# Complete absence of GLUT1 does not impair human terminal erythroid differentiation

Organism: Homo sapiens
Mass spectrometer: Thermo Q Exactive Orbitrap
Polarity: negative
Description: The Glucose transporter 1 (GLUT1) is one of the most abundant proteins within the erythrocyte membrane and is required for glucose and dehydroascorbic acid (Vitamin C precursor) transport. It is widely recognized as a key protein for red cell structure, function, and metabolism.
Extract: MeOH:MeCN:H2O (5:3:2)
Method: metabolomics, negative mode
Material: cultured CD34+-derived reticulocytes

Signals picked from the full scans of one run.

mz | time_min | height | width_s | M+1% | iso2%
379.069 | 0.57 | 2.2e4 | 2 | - | -
258.061 | 0.57 | 2.1e4 | 2 | - | -
246.073 | 0.57 | 2.1e4 | 2 | - | -
130.997 | 0.57 | 1.8e4 | 1 | - | -
359.015 | 0.57 | 1.6e4 | 2 | - | -
309.506 | 0.57 | 1.6e4 | 4 | - | -
726.033 | 0.57 | 1.6e4 | 3 | - | -
145.013 | 0.57 | 1.3e4 | 2 | - | -
215.067 | 0.57 | 1.2e4 | 1 | - | -
212.849 | 0.57 | 1.2e4 | 2 | - | -
425.080 | 0.58 | 5.2e4 | 2 | - | -
404.053 | 0.58 | 4.0e4 | 2 | - | -
73.028 | 0.58 | 3.8e4 | 3 | - | -
251.989 | 0.58 | 3.1e4 | 2 | - | -
317.110 | 0.58 | 2.9e4 | 2 | - | -
275.125 | 0.58 | 2.6e4 | 2 | - | -
387.010 | 0.58 | 2.6e4 | 2 | - | -
488.877 | 0.58 | 2.3e4 | 1 | - | -
415.035 | 0.58 | 2.3e4 | 2 | - | -
335.075 | 0.58 | 2.1e4 | 2 | - | -
285.084 | 0.58 | 1.7e4 | 1 | - | -
154.013 | 0.58 | 1.7e4 | 2 | - | -
184.061 | 0.58 | 1.6e4 | 2 | - | -
489.071 | 0.58 | 1.5e4 | 2 | - | -
130.050 | 0.58 | 1.4e4 | 2 | - | -
138.979 | 0.58 | 1.2e4 | 2 | - | -
88.010 | 0.58 | 1.1e4 | 2 | - | -
262.076 | 0.58 | 1.1e4 | 4 | - | -
67.017 | 0.58 | 9.0e3 | 2 | - | -
387.117 | 0.58 | 5.5e4 | 2 | - | -
260.088 | 0.58 | 5.0e4 | 2 | - | -
230.006 | 0.58 | 4.4e4 | 2 | - | -
351.063 | 0.58 | 4.0e4 | 1 | - | -
308.978 | 0.58 | 3.9e4 | 2 | - | -
412.869 | 0.58 | 3.7e4 | 1 | - | -
185.988 | 0.58 | 3.7e4 | 4 | - | -
272.054 | 0.58 | 3.3e4 | 2 | - | -
460.180 | 0.58 | 3.2e4 | 2 | - | -
683.053 | 0.58 | 3.2e4 | 1 | - | -
445.053 | 0.58 | 2.6e4 | 2 | - | -
179.859 | 0.58 | 1.9e4 | 3 | - | -
318.061 | 0.58 | 1.9e4 | 2 | - | -
99.044 | 0.58 | 1.5e4 | 3 | - | -
394.111 | 0.58 | 1.5e4 | 3 | - | -
599.881 | 0.58 | 1.4e4 | 3 | - | -
282.916 | 0.58 | 1.3e4 | 3 | - | -
250.093 | 0.59 | 5.5e4 | 2 | - | -
180.858 | 0.59 | 5.1e4 | 3 | - | -
168.042 | 0.59 | 5.0e4 | 2 | - | -
188.865 | 0.59 | 4.7e4 | 2 | - | -
258.038 | 0.59 | 4.6e4 | 2 | - | -
174.860 | 0.59 | 4.3e4 | 2 | - | -
277.033 | 0.59 | 2.9e4 | 2 | - | -
103.002 | 0.59 | 2.9e4 | 2 | - | -
434.864 | 0.59 | 2.8e4 | 1 | - | -
167.996 | 0.59 | 2.6e4 | 2 | - | -
357.104 | 0.59 | 2.4e4 | 2 | - | -
182.856 | 0.59 | 2.3e4 | 2 | - | -
206.869 | 0.59 | 2.2e4 | 2 | - | -
197.807 | 0.59 | 1.9e4 | 2 | - | -
180.855 | 0.59 | 1.3e4 | 2 | - | -
422.123 | 0.59 | 1.2e4 | 2 | - | -
89.968 | 0.59 | 5.7e4 | 1 | - | -
75.007 | 0.59 | 5.5e4 | 3 | - | -
80.962 | 0.59 | 4.6e4 | 3 | - | -
719.149 | 0.59 | 3.7e4 | 2 | - | -
258.073 | 0.59 | 2.2e4 | 2 | - | -
236.077 | 0.59 | 2.1e4 | 2 | - | -
200.931 | 0.60 | 5.4e4 | 2 | - | -
243.062 | 0.60 | 4.9e4 | 3 | - | -
185.055 | 0.60 | 4.6e4 | 2 | - | -
424.139 | 0.60 | 4.5e4 | 2 | - | -
242.078 | 0.60 | 3.4e4 | 3 | - | -
138.018 | 0.60 | 2.7e4 | 3 | - | -
168.027 | 0.61 | 5.8e4 | 1 | - | -
122.974 | 0.61 | 4.3e4 | 2 | - | -
125.034 | 0.61 | 4.3e4 | 2 | - | -
106.979 | 0.61 | 2.7e4 | 2 | - | -
72.007 | 0.61 | 2.3e4 | 2 | - | -
98.023 | 0.61 | 2.2e4 | 3 | - | -
277.051 | 0.61 | 5.3e4 | 1 | - | -
502.871 | 0.61 | 5.2e4 | 1 | - | -
174.930 | 0.61 | 4.9e4 | 1 | - | -
163.990 | 0.61 | 3.6e4 | 1 | - | -
171.019 | 0.61 | 3.3e4 | 2 | - | -
129.054 | 0.61 | 2.8e4 | 7 | - | -
566.158 | 0.62 | 5.4e4 | 1 | - | -
315.018 | 0.62 | 5.3e4 | 1 | - | -
689.019 | 0.62 | 4.7e4 | 1 | - | -
422.993 | 0.62 | 4.6e4 | 1 | - | -
452.944 | 0.62 | 4.6e4 | 1 | - | -
120.926 | 0.62 | 4.4e4 | 2 | - | -
282.936 | 0.62 | 4.2e4 | 5 | - | -
296.952 | 0.62 | 3.9e4 | 4 | - | -
386.953 | 0.62 | 3.9e4 | 1 | - | -
134.046 | 0.62 | 3.8e4 | 3 | - | -
200.972 | 0.62 | 3.4e4 | 1 | - | -
254.944 | 0.62 | 3.3e4 | 5 | - | -
296.890 | 0.62 | 3.0e4 | 1 | - | -
506.954 | 0.62 | 3.0e4 | 1 | - | -
326.879 | 0.62 | 3.0e4 | 2 | - | -
518.973 | 0.62 | 2.8e4 | 1 | - | -
340.895 | 0.62 | 2.8e4 | 1 | - | -
282.975 | 0.62 | 2.3e4 | 1 | - | -
246.874 | 0.62 | 2.3e4 | 2 | - | -
260.890 | 0.62 | 1.8e4 | 2 | - | -
462.973 | 0.62 | 4.8e4 | 1 | - | -
225.098 | 0.62 | 4.1e4 | 2 | - | -
381.008 | 0.62 | 4.0e4 | 1 | - | -
364.940 | 0.62 | 3.6e4 | 4 | - | -
633.147 | 0.62 | 3.5e4 | 1 | - | -
499.012 | 0.62 | 3.2e4 | 1 | - | -
595.148 | 0.62 | 2.9e4 | 1 | - | -
543.017 | 0.62 | 2.7e4 | 2 | - | -
537.072 | 0.62 | 2.6e4 | 2 | - | -
464.969 | 0.62 | 2.5e4 | 1 | - | -
611.005 | 0.62 | 1.9e4 | 1 | - | -
655.066 | 0.62 | 1.8e4 | 1 | - | -
256.059 | 0.63 | 5.5e4 | 2 | - | -
313.078 | 0.63 | 5.4e4 | 3 | - | -
649.121 | 0.63 | 4.1e4 | 1 | - | -
337.065 | 0.63 | 3.9e4 | 2 | - | -
130.061 | 0.63 | 3.8e4 | 1 | - | -
579.175 | 0.63 | 3.5e4 | 1 | - | -
663.137 | 0.63 | 3.4e4 | 1 | - | -
539.030 | 0.63 | 3.4e4 | 3 | - | -
347.075 | 0.63 | 3.3e4 | 1 | - | -
81.952 | 0.63 | 3.3e4 | 1 | - | -
567.061 | 0.63 | 3.3e4 | 2 | - | -
487.017 | 0.63 | 3.1e4 | 1 | - | -
514.985 | 0.63 | 3.0e4 | 2 | - | -
198.048 | 0.63 | 3.0e4 | 1 | - | -
476.988 | 0.63 | 2.8e4 | 1 | - | -
221.065 | 0.63 | 2.7e4 | 1 | - | -
529.002 | 0.63 | 2.7e4 | 2 | - | -
195.038 | 0.63 | 2.7e4 | 1 | - | -
258.056 | 0.63 | 2.6e4 | 1 | - | -
186.956 | 0.63 | 2.5e4 | 4 | - | -
341.108 | 0.63 | 2.4e4 | 1 | - | -
569.020 | 0.63 | 2.1e4 | 2 | - | -
540.988 | 0.63 | 1.9e4 | 2 | - | -
254.926 | 0.63 | 1.8e4 | 2 | - | -
515.048 | 0.63 | 1.3e4 | 2 | - | -
182.042 | 0.63 | 4.5e4 | 2 | - | -
525.014 | 0.63 | 2.3e4 | 3 | - | -
196.058 | 0.63 | 2.3e4 | 2 | - | -
222.049 | 0.63 | 1.7e4 | 3 | - | -
284.934 | 0.63 | 1.7e4 | 4 | - | -
220.082 | 0.65 | 4.1e4 | 2 | - | -
100.039 | 0.65 | 1.2e4 | 2 | - | -
95.023 | 0.65 | 8.6e3 | 6 | - | -
116.070 | 0.65 | 5.3e4 | 1 | - | -
268.921 | 0.65 | 4.7e4 | 6 | - | -
387.026 | 0.65 | 4.1e4 | 6 | - | -
350.924 | 0.65 | 3.6e4 | 5 | - | -
298.910 | 0.65 | 1.3e4 | 5 | - | -
306.018 | 0.65 | 1.1e4 | 2 | - | -
286.892 | 0.65 | 7.4e3 | 5 | - | -
514.929 | 0.65 | 7.3e3 | 2 | - | -
416.953 | 0.65 | 7.2e3 | 3 | - | -
68.994 | 0.65 | 6.1e3 | 9 | - | -
254.905 | 0.66 | 5.1e4 | 8 | - | -
336.908 | 0.66 | 3.7e4 | 6 | - | -
115.919 | 0.66 | 2.8e4 | 2 | - | -
306.919 | 0.66 | 2.5e4 | 6 | - | -
352.882 | 0.66 | 2.4e4 | 5 | - | -
256.902 | 0.66 | 2.2e4 | 5 | - | -
270.879 | 0.66 | 2.1e4 | 10 | - | -
270.918 | 0.66 | 1.9e4 | 4 | - | -
366.898 | 0.66 | 1.9e4 | 5 | - | -
284.895 | 0.66 | 1.6e4 | 6 | - | -
418.911 | 0.66 | 1.4e4 | 5 | - | -
404.896 | 0.66 | 1.3e4 | 6 | - | -
488.857 | 0.66 | 1.2e4 | 7 | - | -
354.879 | 0.66 | 1.1e4 | 5 | - | -
308.915 | 0.66 | 1.0e4 | 8 | - | -
307.985 | 0.66 | 9.8e3 | 5 | - | -
516.888 | 0.66 | 9.5e3 | 5 | - | -
151.039 | 0.66 | 7.5e3 | 9 | - | -
188.914 | 0.66 | 7.4e3 | 5 | - | -
368.856 | 0.66 | 7.2e3 | 5 | - | -
382.911 | 0.66 | 7.2e3 | 3 | - | -
314.078 | 0.66 | 7.0e3 | 4 | - | -
322.893 | 0.67 | 3.5e4 | 6 | - | -
338.866 | 0.67 | 2.1e4 | 7 | - | -
455.013 | 0.67 | 2.1e4 | 6 | - | -
240.928 | 0.67 | 2.1e4 | 6 | - | -
186.917 | 0.67 | 1.9e4 | 4 | - | -
338.905 | 0.67 | 1.5e4 | 4 | - | -
324.890 | 0.67 | 1.4e4 | 9 | - | -
420.870 | 0.67 | 1.3e4 | 4 | - | -
420.932 | 0.67 | 1.2e4 | 5 | - | -
406.854 | 0.67 | 1.2e4 | 7 | - | -
331.967 | 0.67 | 1.1e4 | 6 | - | -
390.880 | 0.67 | 9.5e3 | 6 | - | -
472.883 | 0.67 | 8.8e3 | 5 | - | -
368.895 | 0.67 | 8.5e3 | 3 | - | -
406.893 | 0.67 | 8.4e3 | 3 | - | -
570.860 | 0.67 | 8.1e3 | 3 | - | -
272.877 | 0.67 | 8.0e3 | 8 | - | -
354.841 | 0.67 | 7.5e3 | 7 | - | -
572.818 | 0.67 | 7.3e3 | 6 | - | -
586.834 | 0.67 | 7.3e3 | 6 | - | -
474.842 | 0.67 | 7.3e3 | 8 | - | -
472.945 | 0.68 | 4.3e4 | 5 | - | -
524.959 | 0.68 | 3.5e4 | 5 | - | -
538.974 | 0.68 | 3.2e4 | 3 | - | -
486.961 | 0.68 | 2.9e4 | 4 | - | -
608.921 | 0.68 | 2.2e4 | 5 | - | -
610.878 | 0.68 | 2.0e4 | 4 | - | -
485.003 | 0.68 | 1.7e4 | 5 | - | -
592.946 | 0.68 | 1.5e4 | 4 | - | -
676.909 | 0.68 | 1.3e4 | 3 | - | -
480.953 | 0.68 | 1.2e4 | 5 | - | -
500.915 | 0.68 | 1.1e4 | 3 | - | -
650.967 | 0.68 | 1.1e4 | 4 | - | -
620.978 | 0.68 | 1.1e4 | 5 | - | -
213.085 | 0.68 | 9.2e3 | 7 | - | -
718.955 | 0.68 | 8.8e3 | 2 | - | -
469.029 | 0.68 | 8.0e3 | 4 | - | -
537.016 | 0.68 | 7.9e3 | 3 | - | -
634.993 | 0.68 | 7.2e3 | 2 | - | -
688.965 | 0.68 | 7.1e3 | 2 | - | -
532.862 | 0.68 | 6.8e3 | 3 | - | -
584.876 | 0.68 | 6.6e3 | 4 | - | -
514.898 | 0.68 | 6.6e3 | 5 | - | -
654.822 | 0.68 | 6.4e3 | 5 | - | -
490.854 | 0.68 | 6.3e3 | 5 | - | -
638.848 | 0.68 | 6.0e3 | 3 | - | -
436.844 | 0.68 | 6.0e3 | 6 | - | -
324.953 | 0.68 | 5.7e3 | 3 | - | -
238.993 | 0.69 | 4.4e4 | 7 | - | -
322.955 | 0.69 | 3.9e4 | 5 | - | -
470.987 | 0.69 | 3.9e4 | 5 | - | -
403.000 | 0.69 | 3.6e4 | 6 | - | -
426.982 | 0.69 | 3.2e4 | 5 | - | -
622.936 | 0.69 | 2.1e4 | 5 | - | -
552.990 | 0.69 | 2.1e4 | 4 | - | -
570.922 | 0.69 | 2.1e4 | 5 | - | -
418.974 | 0.69 | 1.9e4 | 5 | - | -
606.962 | 0.69 | 1.5e4 | 4 | - | -
508.984 | 0.69 | 1.5e4 | 4 | - | -
652.926 | 0.69 | 1.4e4 | 4 | - | -
662.893 | 0.69 | 1.2e4 | 4 | - | -
690.924 | 0.69 | 1.2e4 | 4 | - | -
704.940 | 0.69 | 1.1e4 | 4 | - | -
340.864 | 0.69 | 1.0e4 | 8 | - | -
460.926 | 0.69 | 7.6e3 | 4 | - | -
212.960 | 0.69 | 7.0e3 | 6 | - | -
556.844 | 0.69 | 6.9e3 | 6 | - | -
674.950 | 0.69 | 6.5e3 | 3 | - | -
586.896 | 0.69 | 6.2e3 | 3 | - | -
760.871 | 0.69 | 6.1e3 | 3 | - | -
474.943 | 0.69 | 5.4e3 | 3 | - | -
67.986 | 0.69 | 5.1e3 | 4 | - | -
456.972 | 0.70 | 5.5e4 | 5 | - | -
442.956 | 0.70 | 5.4e4 | 5 | - | -
404.958 | 0.70 | 5.4e4 | 5 | - | -
414.925 | 0.70 | 5.2e4 | 6 | 9 | 18
512.901 | 0.70 | 4.8e4 | 5 | - | -
498.886 | 0.70 | 4.6e4 | 7 | - | -
458.930 | 0.70 | 4.6e4 | 5 | - | -
526.917 | 0.70 | 4.0e4 | 5 | - | -
540.933 | 0.70 | 3.9e4 | 4 | - | -
412.966 | 0.70 | 3.8e4 | 4 | - | -
510.943 | 0.70 | 3.6e4 | 4 | - | -
554.948 | 0.70 | 3.3e4 | 5 | - | -
440.998 | 0.70 | 2.9e4 | 6 | - | -
542.891 | 0.70 | 2.7e4 | 4 | - | -
594.904 | 0.70 | 2.5e4 | 4 | - | -
556.906 | 0.70 | 2.4e4 | 4 | - | -
568.964 | 0.70 | 2.4e4 | 4 | - | -
460.888 | 0.70 | 2.2e4 | 6 | - | -
474.904 | 0.70 | 2.1e4 | 5 | - | -
406.916 | 0.70 | 2.0e4 | 5 | - | -
336.971 | 0.70 | 1.9e4 | 5 | - | -
624.894 | 0.70 | 1.9e4 | 4 | - | -
664.851 | 0.70 | 1.8e4 | 5 | - | -
636.951 | 0.70 | 1.8e4 | 4 | - | -
488.919 | 0.70 | 1.6e4 | 5 | - | -
578.930 | 0.70 | 1.5e4 | 4 | - | -
678.866 | 0.70 | 1.5e4 | 4 | - | -
638.910 | 0.70 | 1.5e4 | 4 | - | -
720.914 | 0.70 | 1.4e4 | 3 | - | -
692.883 | 0.70 | 1.4e4 | 4 | - | -
584.938 | 0.70 | 1.4e4 | 5 | - | -
706.898 | 0.70 | 1.3e4 | 3 | - | -
572.880 | 0.70 | 1.2e4 | 4 | - | -
502.935 | 0.70 | 1.1e4 | 5 | - | -
523.000 | 0.70 | 1.1e4 | 5 | - | -
494.969 | 0.70 | 1.1e4 | 4 | - | -
308.979 | 0.70 | 9.5e3 | 5 | - | -
310.937 | 0.70 | 9.4e3 | 6 | - | -
732.840 | 0.70 | 9.1e3 | 5 | - | -
654.884 | 0.70 | 9.0e3 | 3 | - | -
708.857 | 0.70 | 9.0e3 | 3 | - | -
406.956 | 0.70 | 8.3e3 | 4 | - | -
434.948 | 0.70 | 7.7e3 | 3 | - | -
634.839 | 0.70 | 7.3e3 | 7 | - | -
722.872 | 0.70 | 7.0e3 | 3 | - | -
530.873 | 0.70 | 6.9e3 | 5 | - | -
542.931 | 0.70 | 6.7e3 | 3 | - | -
448.870 | 0.70 | 6.5e3 | 5 | - | -
632.903 | 0.70 | 5.5e3 | 3 | - | -
430.898 | 0.70 | 4.5e4 | 7 | - | -
444.914 | 0.70 | 4.4e4 | 5 | - | -
482.912 | 0.70 | 3.0e4 | 6 | - | -
514.859 | 0.70 | 3.0e4 | 6 | - | -
496.927 | 0.70 | 3.0e4 | 5 | - | -
528.875 | 0.70 | 2.8e4 | 6 | - | -
398.951 | 0.70 | 2.7e4 | 6 | - | -
378.885 | 0.70 | 2.5e4 | 7 | - | -
580.889 | 0.70 | 2.2e4 | 5 | - | -
596.863 | 0.70 | 2.2e4 | 6 | - | -
566.873 | 0.70 | 2.2e4 | 6 | - | -
392.901 | 0.70 | 2.0e4 | 6 | - | -
384.935 | 0.70 | 2.0e4 | 6 | - | -
468.896 | 0.70 | 1.8e4 | 7 | - | -
266.932 | 0.70 | 1.5e4 | 6 | - | -
564.915 | 0.70 | 1.4e4 | 6 | - | -
648.877 | 0.70 | 1.1e4 | 5 | - | -
640.868 | 0.70 | 1.1e4 | 4 | - | -
626.852 | 0.70 | 1.1e4 | 4 | - | -
680.825 | 0.70 | 1.1e4 | 5 | - | -
296.922 | 0.70 | 1.1e4 | 6 | - | -
544.849 | 0.70 | 1.1e4 | 6 | - | -
694.841 | 0.70 | 1.0e4 | 4 | - | -
634.861 | 0.70 | 1.0e4 | 5 | - | -
466.938 | 0.70 | 9.7e3 | 5 | - | -
746.856 | 0.70 | 8.5e3 | 3 | - | -
430.935 | 0.70 | 8.5e3 | 4 | - | -
748.813 | 0.70 | 8.5e3 | 4 | - | -
324.913 | 0.70 | 8.2e3 | 6 | - | -
536.883 | 0.70 | 8.0e3 | 6 | - | -
762.829 | 0.70 | 7.9e3 | 3 | - | -
528.914 | 0.70 | 7.7e3 | 4 | - | -
646.919 | 0.70 | 7.1e3 | 3 | - | -
544.889 | 0.70 | 6.8e3 | 3 | - | -
736.888 | 0.70 | 5.6e3 | 3 | - | -
598.862 | 0.70 | 5.5e3 | 3 | - | -
776.844 | 0.70 | 5.4e3 | 2 | - | -
476.862 | 0.70 | 4.8e3 | 5 | - | -
532.832 | 0.70 | 4.7e3 | 5 | - | -
308.939 | 0.71 | 5.6e4 | 5 | - | -
99.005 | 0.71 | 4.1e4 | 9 | - | -
416.883 | 0.71 | 3.4e4 | 7 | - | -
582.847 | 0.71 | 2.2e4 | 6 | - | -
166.993 | 0.71 | 1.6e4 | 10 | - | -
598.821 | 0.71 | 1.6e4 | 5 | - | -
550.899 | 0.71 | 1.3e4 | 5 | - | -
612.837 | 0.71 | 1.2e4 | 6 | - | -
558.865 | 0.71 | 9.8e3 | 5 | - | -
432.895 | 0.71 | 9.6e3 | 6 | - | -
240.952 | 0.71 | 9.4e3 | 5 | - | -
446.911 | 0.71 | 8.6e3 | 4 | - | -
550.878 | 0.71 | 7.7e3 | 5 | - | -
566.852 | 0.71 | 6.9e3 | 5 | - | -
452.922 | 0.71 | 6.7e3 | 4 | - | -
636.819 | 0.71 | 6.6e3 | 5 | - | -
398.930 | 0.71 | 6.4e3 | 5 | - | -
400.945 | 0.71 | 6.1e3 | 6 | - | -
366.867 | 0.71 | 5.9e3 | 6 | - | -
520.889 | 0.71 | 5.9e3 | 5 | - | -
696.799 | 0.71 | 5.8e3 | 3 | - | -
802.785 | 0.71 | 5.6e3 | 3 | - | -
614.795 | 0.71 | 5.6e3 | 5 | - | -
380.883 | 0.71 | 4.9e3 | 7 | - | -
400.909 | 0.72 | 3.5e4 | 7 | - | -
446.872 | 0.72 | 2.5e4 | 6 | - | -
484.870 | 0.72 | 2.4e4 | 7 | - | -
432.857 | 0.72 | 2.1e4 | 7 | - | -
350.892 | 0.72 | 1.3e4 | 8 | - | -
650.835 | 0.72 | 1.2e4 | 6 | - | -
226.936 | 0.72 | 1.0e4 | 7 | - | -
129.961 | 0.72 | 9.9e3 | 11 | - | -
718.825 | 0.72 | 7.5e3 | 5 | - | -
682.783 | 0.72 | 6.7e3 | 4 | - | -
734.799 | 0.72 | 6.6e3 | 5 | - | -
462.846 | 0.72 | 5.6e3 | 6 | - | -
490.816 | 0.72 | 5.0e3 | 5 | - | -
500.844 | 0.73 | 2.0e4 | 7 | - | -
568.831 | 0.73 | 1.4e4 | 7 | - | -
282.906 | 0.73 | 1.2e4 | 8 | - | -
552.857 | 0.73 | 1.2e4 | 6 | - | -
666.810 | 0.73 | 1.1e4 | 6 | - | -
584.806 | 0.73 | 9.3e3 | 6 | - | -
516.857 | 0.73 | 8.9e3 | 7 | - | -
688.811 | 0.73 | 7.9e3 | 4 | - | -
484.907 | 0.73 | 6.7e3 | 7 | - | -
750.771 | 0.73 | 6.3e3 | 3 | - | -
652.794 | 0.73 | 6.2e3 | 5 | - | -
772.771 | 0.73 | 5.7e3 | 3 | - | -
584.845 | 0.73 | 5.5e3 | 4 | - | -
558.803 | 0.73 | 4.5e3 | 4 | - | -
454.917 | 0.73 | 4.2e3 | 5 | - | -
310.898 | 0.74 | 1.2e4 | 7 | - | -
530.833 | 0.74 | 1.2e4 | 7 | - | -
516.818 | 0.74 | 1.0e4 | 6 | - | -
500.882 | 0.74 | 8.2e3 | 6 | - | -
333.925 | 0.74 | 7.7e3 | 5 | - | -
